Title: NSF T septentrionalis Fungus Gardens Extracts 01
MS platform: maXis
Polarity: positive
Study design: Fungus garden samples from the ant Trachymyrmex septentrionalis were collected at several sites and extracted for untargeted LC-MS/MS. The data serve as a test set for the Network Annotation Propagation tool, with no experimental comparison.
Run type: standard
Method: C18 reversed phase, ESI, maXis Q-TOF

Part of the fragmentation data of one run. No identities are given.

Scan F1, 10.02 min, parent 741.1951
Peak m/z|Intensity
179.1466|17.15
184.0701|15.54
221.0845|17.15
225.0453|32.20
239.0939|36.25
240.0901|14.89
241.1049|16.02
259.1681|15.86
267.0026|17.15
268.9790|18.13
281.0485|52.44
282.0481|16.66
283.0450|39.33
299.0566|48.54
301.0625|31.23
335.3071|17.31
343.0235|15.05
344.9856|14.56
355.0713|34.79
359.0271|100.00
360.0302|44.17
411.3532|14.89
415.0352|56.01
549.4879|17.48
551.4985|34.79
552.4987|26.71
553.5072|17.96
615.4767|28.15

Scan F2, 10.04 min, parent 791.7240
Peak m/z|Intensity
179.0850|11.08
198.9724|11.24
203.1291|18.36
233.1906|29.42
245.0962|16.14
258.1021|11.40
266.2538|9.18
280.2302|10.13
281.2747|17.41
302.8262|10.44
389.2483|10.44
397.0221|12.82
405.3574|20.73
409.1398|9.34
423.3522|9.18
424.3600|10.60
464.1376|11.71
493.3830|12.34
521.1042|14.56
578.4911|8.86
585.5156|8.54
603.5294|19.78
732.6230|10.13
762.6121|8.70
789.4663|11.08
789.5643|10.13
789.6657|18.52
791.7272|100.00

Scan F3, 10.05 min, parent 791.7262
Peak m/z|Intensity
184.0724|9.74
193.1589|10.46
198.9768|9.85
219.1719|9.25
259.2492|9.12
263.2396|9.97
270.0600|12.52
288.2432|13.75
300.3064|9.12
309.2295|9.97
319.1598|9.12
343.2135|11.68
345.1490|8.03
371.1164|7.67
423.3663|8.51
494.3653|9.25
591.4935|9.97
609.3460|7.79
662.4352|8.27
675.4095|8.88
709.4014|7.79
732.8094|10.46
744.6183|8.76
747.9595|9.25
788.5273|12.41
788.6343|7.79
789.5932|10.10
791.7228|100.00

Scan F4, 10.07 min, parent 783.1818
Peak m/z|Intensity
184.0710|82.52
197.1538|14.43
207.0289|15.28
243.8772|13.76
267.1307|23.10
284.0433|14.60
293.9663|20.54
301.0516|20.89
321.2856|11.71
355.0707|25.46
356.0680|12.23
357.0643|17.99
358.0700|36.67
416.2070|13.24
417.0361|14.26
466.3303|15.45
469.3329|12.40
475.1201|12.90
505.4100|17.15
536.4894|15.11
593.5449|18.68
603.5372|20.72
723.5439|15.62
744.5904|12.40
781.1830|100.00
781.3113|12.40
781.5679|16.30
783.1785|36.16

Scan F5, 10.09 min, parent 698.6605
Peak m/z|Intensity
184.0725|15.04
193.1939|15.54
215.1812|14.03
234.1961|14.03
254.3171|22.46
262.1268|15.04
263.2393|13.34
265.2661|19.76
270.2892|13.17
271.2047|13.85
282.2816|100.00
283.2897|14.36
296.2933|19.42
300.2816|43.75
308.2524|16.38
355.0674|16.89
369.2471|13.34
377.3196|14.03
441.3247|17.74
500.0896|16.72
576.5042|22.97
578.5219|13.34
597.4774|13.51
680.6589|31.76
681.6548|21.29
682.6322|23.65
683.6369|15.54
695.6270|21.45

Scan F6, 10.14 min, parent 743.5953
Peak m/z|Intensity
194.9995|54.69
215.1417|37.08
217.1926|31.08
255.1573|24.72
299.0613|29.96
313.2166|23.22
333.2094|30.35
334.2107|29.59
335.2256|32.20
335.2480|25.85
359.0237|23.22
406.3124|25.46
419.2552|29.22
439.3555|22.85
442.3793|24.72
469.3511|24.34
511.0175|23.22
549.4954|23.97
551.4930|83.15
552.4943|29.22
553.5070|24.72
573.5725|33.33
599.5006|44.58
603.5297|29.59
604.5534|37.45
605.5454|55.08
741.5880|44.19
743.6011|100.00

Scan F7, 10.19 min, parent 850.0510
Peak m/z|Intensity
217.1564|7.82
237.1572|7.50
268.9854|11.15
269.9786|9.54
285.0232|10.18
299.0548|8.47
343.0201|13.72
354.9457|7.61
355.0667|30.98
356.0616|11.58
397.1926|7.40
432.1805|9.64
491.3772|8.25
511.3665|9.11
579.5164|7.93
580.3742|7.50
691.5600|7.40
705.5925|10.08
710.3224|7.29
719.5805|9.11
783.5803|7.71
807.8967|7.71
808.0038|100.00
808.9910|9.54
814.4970|14.69
823.9845|7.71
847.6281|12.87
850.0547|7.18

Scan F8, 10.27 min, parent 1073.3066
Peak m/z|Intensity
223.0623|9.34
225.0434|8.06
239.0972|9.16
281.0529|13.85
285.0097|7.83
297.0868|8.45
299.0618|33.91
300.0612|7.39
341.0186|11.41
355.0711|100.00
356.0711|35.84
357.0666|26.22
358.0695|7.81
359.0282|43.36
360.0279|9.11
361.0266|9.45
371.1016|48.07
372.1008|15.28
373.0873|16.63
374.0846|6.87
415.0344|12.35
416.0390|6.93
429.0901|44.04
430.0909|20.42
431.0900|10.57
445.1186|23.19
446.1250|8.28
503.1056|5.97

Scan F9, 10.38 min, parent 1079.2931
Peak m/z|Intensity
221.0878|12.66
223.0697|14.15
225.0476|12.10
299.0617|65.19
301.0543|22.81
341.0255|12.76
343.0148|19.92
355.0680|78.76
356.0706|61.52
357.0677|100.00
358.0717|43.38
359.0328|28.39
360.0278|12.48
361.0256|19.18
371.0968|14.43
372.0960|26.07
373.0941|63.77
374.0930|48.88
429.0877|49.80
430.0938|43.75
431.0864|49.54
432.0799|26.44
445.1201|13.04
446.1140|21.61
447.1228|11.36
504.1006|13.04
506.1024|13.22
1077.2592|36.87

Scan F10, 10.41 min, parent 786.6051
Peak m/z|Intensity
184.0726|100.00
214.2526|8.60
261.2207|20.20
264.1219|19.40
273.2220|11.80
299.1155|10.00
309.2979|9.20
319.2357|27.00
371.1590|10.60
415.4282|12.40
441.3647|13.20
445.2303|15.80
445.3643|13.79
460.9642|15.80
461.3340|18.80
536.3729|6.80
575.4915|9.20
582.4423|10.80
601.5129|10.40
604.2546|7.20
668.3292|8.80
689.4952|16.80
718.5813|9.00
726.3444|6.80
727.6073|17.80
729.5490|7.20
784.1229|25.39
786.6038|6.40

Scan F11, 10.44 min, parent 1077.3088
Peak m/z|Intensity
283.0395|16.85
297.0914|25.05
299.0626|32.79
300.0597|31.57
301.0618|29.88
341.0070|24.43
342.0356|23.83
355.0653|91.36
356.0710|62.65
357.0634|100.00
358.0647|16.09
359.0255|94.97
361.0166|15.17
361.0516|20.34
362.0239|15.03
371.0982|62.84
372.1046|28.98
373.1122|14.56
426.9424|14.56
429.0812|45.83
430.1106|21.70
431.0869|17.60
432.0831|15.48
446.1159|26.71
447.1104|17.46
578.2448|16.39
685.9843|15.03
833.0320|17.91

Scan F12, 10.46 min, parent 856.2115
Peak m/z|Intensity
223.0637|17.43
225.0439|22.71
268.9795|13.06
285.0095|18.24
286.0107|10.10
287.0034|15.06
299.0656|30.64
300.0630|18.84
301.0592|27.42
302.0582|9.44
355.0665|82.81
356.0697|47.31
357.0674|100.00
358.0673|42.53
359.0326|24.26
360.0310|26.42
361.0257|55.62
362.0222|13.81
363.0230|11.35
371.1023|24.16
372.1067|16.27
374.0819|11.05
375.0765|10.14
429.0910|14.97
430.0892|11.70
431.0876|27.93
689.5445|9.89
856.2059|89.26
